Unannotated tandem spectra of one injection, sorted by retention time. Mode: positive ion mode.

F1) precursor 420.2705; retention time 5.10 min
70.0297 [7]
86.0648 [9]
98.9457 [12]
100.9584 [9]
106.9629 [8]
106.9854 [10]
112.9610 [19]
119.9784 [13]
129.0746 [15]
130.9743 [100]
133.0039 [8]
134.9717 [9]
148.9865 [71]
166.9992 [30]
179.0146 [53]
196.0431 [22]
205.0189 [10]
211.1233 [20]
269.9205 [10]
299.2436 [14]
300.2169 [10]
312.2425 [17]
331.9405 [13]
393.9642 [13]
397.9560 [8]
415.9666 [7]
420.2684 [14]

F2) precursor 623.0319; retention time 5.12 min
125.9639 [4]
269.9218 [6]
287.9345 [4]
289.9296 [7]
290.9150 [5]
291.9261 [4]
329.9461 [5]
331.9427 [15]
333.9390 [5]
349.9547 [4]
351.9509 [9]
353.9452 [5]
373.9557 [4]
391.9661 [4]
393.9626 [24]
395.9583 [4]
413.9688 [15]
415.9648 [14]
455.9817 [19]
457.9778 [6]
475.9892 [23]
477.9848 [39]
478.9828 [4]
540.0031 [100]
541.0040 [10]
558.0147 [33]
559.0164 [4]
623.0311 [80]

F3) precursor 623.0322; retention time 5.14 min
125.9640 [4]
269.9222 [6]
274.9182 [3]
287.9336 [5]
289.9307 [8]
290.9147 [5]
291.9262 [5]
309.9391 [4]
311.9359 [4]
329.9482 [4]
331.9428 [14]
333.9392 [5]
351.9502 [10]
353.9456 [6]
373.9558 [5]
391.9670 [3]
393.9632 [27]
395.9577 [5]
411.9745 [3]
413.9699 [16]
415.9664 [15]
455.9822 [23]
457.9777 [7]
475.9888 [25]
477.9847 [41]
478.9817 [3]
540.0041 [100]
541.0067 [10]
558.0151 [36]
559.0162 [4]
623.0312 [78]

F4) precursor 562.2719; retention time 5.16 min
70.0294 [6]
120.0530 [7]
130.9727 [4]
148.9868 [16]
155.0555 [5]
169.0713 [5]
187.0061 [5]
215.0906 [4]
226.0955 [5]
226.1363 [5]
244.0702 [5]
263.1221 [8]
267.0400 [5]
283.2489 [100]
284.2522 [11]
292.1503 [4]
337.1369 [4]
433.1905 [5]
482.3185 [4]
489.2176 [16]
490.2204 [8]
536.2691 [4]
559.3353 [5]

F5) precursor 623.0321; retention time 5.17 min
125.9636 [4]
245.9200 [3]
269.9230 [5]
274.9181 [4]
287.9337 [5]
289.9302 [8]
290.9147 [5]
291.9254 [4]
309.9391 [3]
311.9366 [3]
329.9475 [4]
331.9425 [13]
333.9385 [4]
349.9549 [4]
351.9494 [10]
352.9355 [4]
353.9458 [5]
373.9554 [4]
391.9662 [3]
393.9630 [24]
395.9599 [5]
413.9710 [16]
415.9664 [14]
455.9825 [21]
457.9776 [6]
475.9893 [22]
477.9848 [40]
478.9835 [4]
540.0034 [100]
541.0065 [9]
558.0145 [32]
623.0327 [72]

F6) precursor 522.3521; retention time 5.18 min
86.0634 [6]
104.0756 [13]
110.0422 [5]
124.9725 [7]
127.0586 [4]
130.9762 [3]
136.0505 [4]
148.9872 [5]
150.9853 [4]
155.0587 [4]
166.0356 [5]
177.0652 [9]
183.1282 [3]
184.0524 [100]
185.0515 [9]
244.1111 [4]
355.2073 [6]
373.2180 [4]
504.3363 [4]
519.3300 [10]
520.3342 [4]
522.3539 [12]

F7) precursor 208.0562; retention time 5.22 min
70.0296 [100]
72.0085 [27]
86.0630 [50]
98.0288 [85]
105.0025 [45]
105.0394 [17]
110.0320 [9]
114.0607 [77]
125.0429 [11]
126.0994 [11]
127.0582 [19]
130.9721 [13]
138.1012 [100]
148.9861 [31]
154.0490 [99]
155.0562 [14]
155.1301 [53]
166.0982 [16]
167.0011 [11]
183.1270 [88]

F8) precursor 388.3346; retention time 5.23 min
85.0704 [2]
114.0624 [11]
130.9732 [3]
132.0748 [81]
133.0764 [3]
148.9861 [2]
150.0871 [4]
283.2502 [100]
284.2527 [24]
388.3328 [15]

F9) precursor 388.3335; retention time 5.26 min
88.0427 [10]
114.0611 [9]
130.9764 [4]
132.0747 [62]
133.0774 [3]
166.9991 [3]
197.1120 [3]
223.0469 [4]
225.0234 [7]
283.2496 [100]
284.2559 [20]
285.2551 [5]
388.3315 [16]

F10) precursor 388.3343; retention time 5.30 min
70.0289 [8]
88.0432 [11]
95.0521 [5]
114.0611 [16]
130.9742 [7]
132.0746 [68]
133.0786 [4]
148.9868 [7]
149.0193 [11]
150.0879 [5]
167.0367 [9]
169.0127 [4]
207.0125 [16]
223.0453 [24]
224.0471 [4]
225.0247 [65]
226.0259 [12]
227.0053 [6]
281.0376 [7]
283.2493 [100]
284.2515 [24]
299.0490 [17]
301.0432 [4]
388.3365 [13]

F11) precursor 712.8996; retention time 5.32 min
86.0631 [42]
129.0747 [26]
143.0549 [8]
159.0688 [6]
176.0165 [10]
187.1224 [15]
189.0664 [9]
199.1603 [12]
201.1034 [38]
202.1065 [6]
203.0656 [15]
213.0495 [6]
227.1554 [8]
229.0996 [12]
231.0621 [100]
247.0576 [15]
258.0944 [22]
274.1086 [16]
275.1935 [8]
284.1475 [19]
286.1273 [21]
300.1458 [14]
302.1058 [38]
341.2612 [8]
342.1907 [9]
371.1818 [9]
385.1951 [6]
397.2341 [6]
399.1284 [20]
399.2148 [7]
417.1396 [45]
418.1402 [11]
433.1344 [6]
512.2629 [6]
530.2251 [12]
664.4037 [7]

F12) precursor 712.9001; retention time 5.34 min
86.0629 [39]
129.0760 [26]
143.0566 [9]
147.0874 [9]
159.0666 [16]
171.0555 [8]
176.0161 [8]
187.1221 [16]
199.1628 [8]
201.1035 [39]
203.0649 [8]
226.1000 [8]
227.1576 [10]
229.1009 [21]
231.0623 [100]
232.0642 [15]
233.0554 [8]
243.1284 [9]
247.0592 [10]
258.0941 [19]
274.1088 [16]
284.1468 [16]
286.1284 [25]
300.1438 [16]
302.1047 [42]
302.1574 [7]
303.1086 [8]
341.2555 [7]
342.1913 [11]
399.1260 [23]
417.1375 [55]
418.1383 [11]
422.2709 [10]
474.2119 [7]
512.2131 [8]
530.2209 [16]

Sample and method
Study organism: Skin microbe isolates
Mass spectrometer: impact HD
Extract: SPE HLB, 100% MeOH elution
Medium: TSB
Material: culture extract of skin isolate
Setting: human skin isolate
Data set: Human Skin Microbiome Isolates
